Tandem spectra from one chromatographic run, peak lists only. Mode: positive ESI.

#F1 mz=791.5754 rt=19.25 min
(117.090,14) / (133.085,96) / (166.089,30) / (175.094,16) /
(177.112,100) / (178.115,18) / (188.104,35) / (199.125,29) /
(210.116,24) / (221.139,38) / (254.142,16) / (265.169,15) /
(283.175,25) / (341.341,23)

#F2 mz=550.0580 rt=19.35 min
(133.086,100) / (144.076,46) / (146.092,16) / (166.090,32) /
(177.112,94) / (221.135,17) / (232.129,18) / (283.174,20) /
(333.188,24) / (377.211,37) / (419.222,17) / (421.242,16) /
(457.310,16) / (525.286,26)

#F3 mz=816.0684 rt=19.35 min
(133.085,100) / (144.077,20) / (166.093,20) / (175.093,22) /
(177.112,93) / (188.101,31) / (199.124,18) / (210.117,17) /
(221.138,24) / (283.172,18) / (341.342,19) / (421.241,16) /
(813.574,25) / (814.066,24)

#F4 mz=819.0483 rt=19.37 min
(117.091,31) / (133.084,51) / (144.074,31) / (166.088,44) /
(175.100,28) / (177.110,52) / (188.104,100) / (210.117,42) /
(254.139,25) / (283.178,37) / (341.339,23) / (816.060,34) /
(816.558,79) / (817.060,42)

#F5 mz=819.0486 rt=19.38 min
(133.086,86) / (166.090,68) / (177.110,51) / (188.105,54) /
(210.116,53) / (265.106,40) / (283.174,34) / (289.153,19) /
(358.262,23) / (377.217,25) / (385.366,29) / (816.056,72) /
(816.546,100) / (817.057,60)

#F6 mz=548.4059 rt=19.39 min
(124.081,19) / (133.086,100) / (144.075,24) / (175.096,15) /
(177.111,76) / (188.104,24) / (221.141,21) / (283.175,20) /
(289.162,14) / (333.190,19) / (377.213,26) / (419.225,14) /
(421.244,24) / (546.487,29)

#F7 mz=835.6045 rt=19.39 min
(117.090,15) / (133.085,100) / (144.076,12) / (155.101,13) /
(161.114,12) / (166.091,31) / (175.098,15) / (177.110,91) /
(188.103,20) / (221.138,20) / (341.341,19) / (377.215,14) /
(385.369,14) / (827.060,12)

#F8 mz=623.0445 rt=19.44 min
(289.945,11) / (329.954,7) / (331.957,9) / (351.960,8) /
(393.970,20) / (413.972,14) / (415.971,12) / (455.986,21) /
(457.980,7) / (475.993,22) / (477.988,40) / (540.004,100) /
(541.005,16) / (558.013,41)

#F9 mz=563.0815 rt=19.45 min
(124.082,24) / (133.086,100) / (144.079,15) / (155.099,15) /
(166.090,22) / (177.111,83) / (188.105,14) / (210.116,20) /
(221.140,21) / (265.161,16) / (283.175,14) / (327.202,16) /
(333.188,22) / (377.213,27)

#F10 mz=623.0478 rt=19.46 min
(287.949,6) / (289.944,8) / (331.958,10) / (351.961,6) /
(393.972,20) / (413.981,15) / (415.972,14) / (455.990,16) /
(457.989,6) / (475.994,17) / (477.990,38) / (540.006,100) /
(541.011,10) / (558.018,34)

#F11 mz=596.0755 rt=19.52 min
(117.091,31) / (133.085,100) / (166.089,64) / (177.111,68) /
(188.103,81) / (210.113,24) / (221.137,63) / (283.177,30) /
(333.186,31) / (375.200,27) / (377.212,47) / (411.362,30) /
(421.240,43) / (525.289,27)

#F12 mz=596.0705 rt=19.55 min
(102.067,19) / (133.087,96) / (144.076,56) / (166.091,65) /
(177.113,100) / (188.102,55) / (210.117,38) / (254.141,25) /
(310.310,19) / (333.189,39) / (377.214,44) / (419.222,22) /
(421.242,29) / (543.385,21)

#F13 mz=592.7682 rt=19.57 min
(133.086,77) / (144.077,23) / (146.094,14) / (166.090,35) /
(177.111,100) / (188.103,29) / (210.117,17) / (221.140,23) /
(265.163,15) / (283.175,28) / (333.186,12) / (377.216,36) /
(421.244,22) / (569.314,12)

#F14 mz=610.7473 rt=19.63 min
(133.086,100) / (144.078,42) / (166.090,46) / (177.112,87) /
(188.103,44) / (210.117,53) / (221.135,58) / (232.135,34) /
(254.146,27) / (283.171,36) / (333.185,28) / (377.212,54) /
(421.238,33) / (569.311,20)

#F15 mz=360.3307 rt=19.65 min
(96.069,6) / (99.077,7) / (105.033,66) / (107.086,6) /
(143.104,6) / (149.060,17) / (163.075,100) / (165.088,6) /
(225.122,8) / (245.102,6) / (301.206,10) / (314.199,5) /
(325.100,6) / (358.164,7)

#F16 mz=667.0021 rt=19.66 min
(115.110,18) / (117.071,7) / (117.091,28) / (173.154,100) /
(174.154,14) / (175.134,13) / (186.128,9) / (231.195,40) /
(232.194,8) / (233.173,23) / (289.239,16) / (291.220,11) /
(311.298,7) / (347.278,13)

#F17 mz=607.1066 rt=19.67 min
(102.069,13) / (133.085,100) / (144.077,17) / (166.089,20) /
(177.111,68) / (178.115,16) / (188.106,31) / (210.116,23) /
(221.134,14) / (283.174,15) / (333.187,18) / (377.215,23) /
(419.232,15) / (421.241,27)

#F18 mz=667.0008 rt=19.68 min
(115.113,37) / (117.090,11) / (173.153,100) / (174.157,8) /
(175.133,9) / (185.137,13) / (231.199,20) / (233.170,22) /
(272.195,9) / (289.237,10) / (337.100,9) / (347.280,10) /
(365.134,9) / (429.282,15)

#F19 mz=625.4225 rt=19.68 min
(133.085,8) / (144.077,2) / (166.090,3) / (177.112,6) /
(188.103,6) / (210.116,3) / (283.172,2) / (333.186,3) /
(377.213,4) / (421.244,3) / (540.004,5) / (622.028,100) /
(623.032,34)

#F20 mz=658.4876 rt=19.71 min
(115.112,42) / (117.091,36) / (159.136,11) / (173.154,100) /
(174.158,25) / (175.132,27) / (231.195,39) / (233.174,18) /
(289.234,19) / (365.139,22) / (371.242,11) / (429.283,13) /
(485.349,17) / (612.054,15)

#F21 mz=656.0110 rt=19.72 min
(115.113,93) / (117.091,37) / (133.085,22) / (173.153,100) /
(174.157,23) / (175.134,69) / (231.195,27) / (233.172,43) /
(289.233,17) / (319.221,16) / (337.106,25) / (349.258,17) /
(405.321,17) / (429.290,13)

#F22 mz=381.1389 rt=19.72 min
(126.093,18) / (147.116,16) / (178.081,15) / (180.100,16) /
(206.117,13) / (209.076,12) / (225.159,25) / (234.112,42) /
(236.127,23) / (291.170,78) / (292.172,14) / (293.183,16) /
(336.227,100) / (337.227,26)

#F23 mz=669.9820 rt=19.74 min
(115.112,25) / (173.154,100) / (174.156,17) / (177.114,12) /
(185.141,23) / (214.160,21) / (231.197,39) / (243.176,12) /
(289.237,14) / (337.103,23) / (369.255,18) / (371.249,14) /
(429.264,14) / (429.292,19)

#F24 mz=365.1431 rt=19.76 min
(95.086,52) / (150.102,63) / (179.061,59) / (188.986,57) /
(206.068,100) / (232.989,53) / (235.085,54) / (249.180,64) /
(251.086,73) / (264.123,61) / (284.220,70) / (307.150,61) /
(319.182,63) / (363.255,87)

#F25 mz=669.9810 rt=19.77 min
(115.115,28) / (173.154,100) / (174.156,12) / (214.157,21) /
(231.194,41) / (233.176,11) / (243.175,13) / (311.217,16) /
(369.260,24) / (371.239,19) / (387.265,18) / (429.285,13) /
(487.321,12) / (666.982,11)

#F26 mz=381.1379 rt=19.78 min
(126.087,25) / (178.089,19) / (180.104,27) / (225.159,21) /
(234.114,37) / (236.127,13) / (261.168,12) / (265.145,12) /
(279.171,32) / (291.170,73) / (292.169,27) / (320.156,13) /
(336.227,100) / (337.230,38)

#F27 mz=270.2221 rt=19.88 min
(112.077,6) / (126.090,13) / (140.107,22) / (167.119,15) /
(168.098,36) / (169.102,10) / (186.087,6) / (199.129,6) /
(207.150,34) / (208.151,10) / (215.126,7) / (224.133,10) /
(225.157,100) / (226.147,28)

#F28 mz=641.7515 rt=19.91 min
(133.086,60) / (144.076,74) / (166.088,78) / (175.096,41) /
(177.112,100) / (188.099,45) / (221.140,49) / (232.129,28) /
(283.179,39) / (333.180,24) / (375.196,31) / (377.209,37) /
(378.218,29) / (605.537,24)

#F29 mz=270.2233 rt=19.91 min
(98.059,10) / (126.090,8) / (140.103,15) / (148.842,5) /
(149.062,7) / (150.087,8) / (167.071,5) / (167.116,17) /
(168.104,43) / (207.152,14) / (224.125,7) / (225.159,100) /
(226.145,33) / (230.146,8)

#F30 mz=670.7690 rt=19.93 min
(115.109,38) / (133.086,100) / (144.077,31) / (166.091,59) /
(173.152,32) / (177.114,53) / (188.101,97) / (283.174,50) /
(333.188,36) / (375.201,39) / (377.209,72) / (513.379,30) /
(613.340,37) / (615.432,38)

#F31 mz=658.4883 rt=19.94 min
(117.088,7) / (133.083,9) / (173.151,10) / (177.112,5) /
(243.119,5) / (317.173,5) / (333.189,6) / (337.103,8) /
(639.361,5) / (655.437,5) / (656.075,73) / (656.413,100) /
(656.490,5) / (656.747,70)

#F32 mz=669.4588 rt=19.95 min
(115.111,42) / (133.086,77) / (144.080,50) / (146.092,36) /
(166.090,60) / (173.156,38) / (177.111,100) / (188.104,75) /
(210.114,67) / (221.136,64) / (232.131,47) / (254.147,35) /
(377.213,45) / (421.240,44)

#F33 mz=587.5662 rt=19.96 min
(107.086,8) / (150.099,7) / (177.115,8) / (179.067,7) /
(203.116,7) / (204.981,6) / (232.908,6) / (273.069,6) /
(349.225,8) / (407.168,8) / (415.345,7) / (425.010,7) /
(585.288,8) / (585.417,100)

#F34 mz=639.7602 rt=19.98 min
(117.091,53) / (133.087,79) / (144.077,88) / (166.089,52) /
(177.112,100) / (188.100,83) / (222.145,45) / (263.161,50) /
(311.293,45) / (315.194,50) / (333.186,54) / (377.216,46) /
(421.243,69) / (613.348,47)

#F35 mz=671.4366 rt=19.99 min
(133.085,26) / (144.076,13) / (166.090,19) / (177.113,20) /
(188.102,33) / (210.118,21) / (232.130,13) / (254.145,12) /
(283.177,17) / (333.191,15) / (377.215,22) / (421.243,14) /
(615.418,17) / (669.469,100)

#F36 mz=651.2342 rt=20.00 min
(97.099,4) / (133.086,15) / (144.075,6) / (166.093,4) /
(177.112,16) / (337.103,100) / (338.106,20) / (377.210,7) /
(585.406,43) / (586.411,9) / (607.381,7) / (627.094,4) /
(648.440,5) / (649.442,9)

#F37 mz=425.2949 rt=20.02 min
(99.043,39) / (99.075,37) / (162.999,32) / (167.112,36) /
(179.091,34) / (218.998,36) / (298.154,52) / (311.153,49) /
(357.143,53) / (357.269,100) / (358.277,36) / (381.282,37) /
(423.216,40) / (423.247,49)

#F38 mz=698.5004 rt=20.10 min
(115.111,70) / (133.086,76) / (166.093,87) / (177.110,74) /
(188.104,100) / (210.114,56) / (214.156,97) / (221.138,68) /
(226.949,91) / (254.147,50) / (337.117,68) / (419.216,50) /
(585.413,98) / (656.411,71)

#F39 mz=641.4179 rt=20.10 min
(133.086,100) / (162.062,34) / (177.110,44) / (226.928,48) /
(231.054,48) / (251.026,48) / (283.180,54) / (301.206,36) /
(337.097,39) / (377.207,32) / (578.352,33) / (585.399,39) /
(639.319,37) / (639.401,61)

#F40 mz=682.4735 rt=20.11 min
(133.085,37) / (166.088,41) / (177.114,41) / (188.104,41) /
(210.117,35) / (216.922,22) / (221.138,25) / (226.950,25) /
(232.132,21) / (254.140,38) / (337.101,65) / (365.137,100) /
(366.135,27) / (377.211,21)

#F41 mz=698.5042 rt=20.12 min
(115.111,32) / (133.086,73) / (144.076,50) / (173.153,100) /
(177.108,48) / (188.104,77) / (210.117,33) / (214.155,34) /
(218.915,37) / (231.191,41) / (313.205,43) / (314.760,33) /
(421.245,45) / (696.064,41)

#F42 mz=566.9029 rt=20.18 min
(158.963,47) / (226.951,100) / (281.293,18) / (282.277,86) /
(283.285,19) / (294.940,6) / (299.311,13) / (309.328,8) /
(310.310,83) / (311.314,25) / (327.335,24) / (328.339,5) /
(362.921,6) / (371.182,5)

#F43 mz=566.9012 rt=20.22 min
(133.086,4) / (158.964,54) / (226.951,100) / (227.958,3) /
(281.291,11) / (282.278,61) / (283.280,12) / (299.305,12) /
(300.306,3) / (309.327,10) / (310.310,83) / (311.314,19) /
(327.336,19) / (430.895,3)

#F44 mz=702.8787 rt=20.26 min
(158.963,20) / (226.950,84) / (362.926,10) / (430.916,6) /
(656.072,3) / (698.481,5) / (698.987,87) / (699.488,100) /
(699.994,57) / (700.106,16) / (700.439,37) / (700.771,25) /
(700.993,8) / (701.103,12)

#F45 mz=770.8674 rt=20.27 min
(158.965,11) / (200.953,3) / (226.951,100) / (227.954,2) /
(294.939,5) / (362.925,21) / (430.911,8)

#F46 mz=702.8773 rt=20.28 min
(158.964,20) / (226.952,82) / (294.941,5) / (362.927,13) /
(430.917,5) / (698.485,8) / (698.989,83) / (699.489,100) /
(699.991,52) / (700.104,23) / (700.440,24) / (700.772,23) /
(700.996,4) / (701.108,9)

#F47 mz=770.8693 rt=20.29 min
(158.964,13) / (226.952,100) / (227.956,2) / (294.939,5) /
(362.925,19) / (377.244,3) / (430.911,9) / (700.098,2)

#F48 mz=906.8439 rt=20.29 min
(158.964,6) / (216.923,7) / (226.950,100) / (251.031,8) /
(294.939,14) / (362.927,71) / (430.912,46) / (431.918,4) /
(498.898,18) / (566.882,12) / (587.546,6) / (588.550,12) /
(700.435,6) / (702.865,4)

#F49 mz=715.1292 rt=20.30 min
(144.075,52) / (158.962,40) / (166.095,38) / (177.110,93) /
(216.924,42) / (226.948,100) / (232.129,56) / (242.923,56) /
(254.147,42) / (276.152,40) / (377.212,99) / (419.229,42) /
(670.757,54) / (712.482,43)

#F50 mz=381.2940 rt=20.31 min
(126.093,25) / (180.100,17) / (206.118,10) / (225.161,8) /
(234.111,35) / (235.117,7) / (236.129,16) / (263.139,8) /
(279.171,30) / (291.169,100) / (292.173,10) / (293.187,7) /
(336.229,69) / (337.229,15)

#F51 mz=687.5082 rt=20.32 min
(115.112,26) / (117.090,22) / (173.152,72) / (175.133,18) /
(188.102,14) / (218.921,35) / (226.953,31) / (231.191,19) /
(239.145,12) / (345.241,16) / (369.266,12) / (429.283,18) /
(685.436,100) / (685.772,96)

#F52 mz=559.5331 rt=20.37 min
(107.045,16) / (108.989,17) / (131.012,32) / (135.000,15) /
(158.963,100) / (162.048,17) / (164.996,14) / (180.970,14) /
(190.925,15) / (216.921,65) / (226.951,99) / (267.013,14) /
(361.956,15) / (503.404,16)

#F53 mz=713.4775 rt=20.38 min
(117.089,17) / (133.085,100) / (166.091,49) / (177.114,50) /
(188.104,38) / (199.093,20) / (210.117,19) / (226.951,21) /
(254.142,16) / (283.181,31) / (333.190,16) / (377.213,15) /
(421.246,15) / (587.551,15)

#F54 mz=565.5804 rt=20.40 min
(140.069,3) / (158.962,9) / (226.953,19) / (281.293,18) /
(282.279,100) / (283.283,26) / (284.288,4) / (299.305,16) /
(309.323,17) / (310.310,100) / (311.311,25) / (327.337,27) /
(328.338,5) / (563.416,3)

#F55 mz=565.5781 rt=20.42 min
(158.969,3) / (189.105,2) / (226.952,13) / (281.295,16) /
(282.279,100) / (283.282,23) / (299.305,30) / (300.306,6) /
(309.324,12) / (310.226,2) / (310.311,98) / (311.312,26) /
(312.315,4) / (327.335,20)

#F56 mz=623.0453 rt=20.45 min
(289.943,8) / (331.955,9) / (351.961,8) / (352.945,6) /
(393.966,23) / (413.982,15) / (415.974,12) / (455.985,15) /
(475.994,24) / (477.988,32) / (540.008,89) / (541.011,10) /
(558.017,21) / (623.036,100)

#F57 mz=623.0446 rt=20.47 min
(289.943,5) / (331.955,14) / (351.959,11) / (373.964,5) /
(393.972,21) / (413.976,15) / (415.970,12) / (455.985,18) /
(457.981,9) / (475.995,19) / (477.989,31) / (540.005,100) /
(541.007,10) / (558.016,33)

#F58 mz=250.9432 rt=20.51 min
(140.919,25) / (148.946,16) / (156.889,9) / (158.927,76) /
(160.889,7) / (176.939,71) / (186.922,16) / (194.948,100) /
(212.958,24) / (214.915,20) / (222.943,15) / (232.932,13) /
(238.922,8) / (240.962,10)

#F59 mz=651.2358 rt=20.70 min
(203.184,5) / (297.053,5) / (337.103,100) / (338.107,13) /
(366.718,5) / (460.208,5) / (467.738,6) / (469.015,5) /
(487.974,5) / (491.223,5) / (529.861,5) / (562.138,11) /
(605.353,5) / (622.021,8)

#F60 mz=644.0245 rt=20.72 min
(109.101,67) / (131.933,56) / (149.055,78) / (150.084,84) /
(451.961,57) / (451.992,63) / (481.272,100) / (489.006,74) /
(509.773,59) / (515.498,63) / (529.046,72) / (548.807,81) /
(602.017,72) / (634.628,65)

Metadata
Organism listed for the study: Colostethus panamansis
Mass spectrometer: maXis
Run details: extract: ethyl acetate; medium: R2A broth; setting: ventral skin
Project: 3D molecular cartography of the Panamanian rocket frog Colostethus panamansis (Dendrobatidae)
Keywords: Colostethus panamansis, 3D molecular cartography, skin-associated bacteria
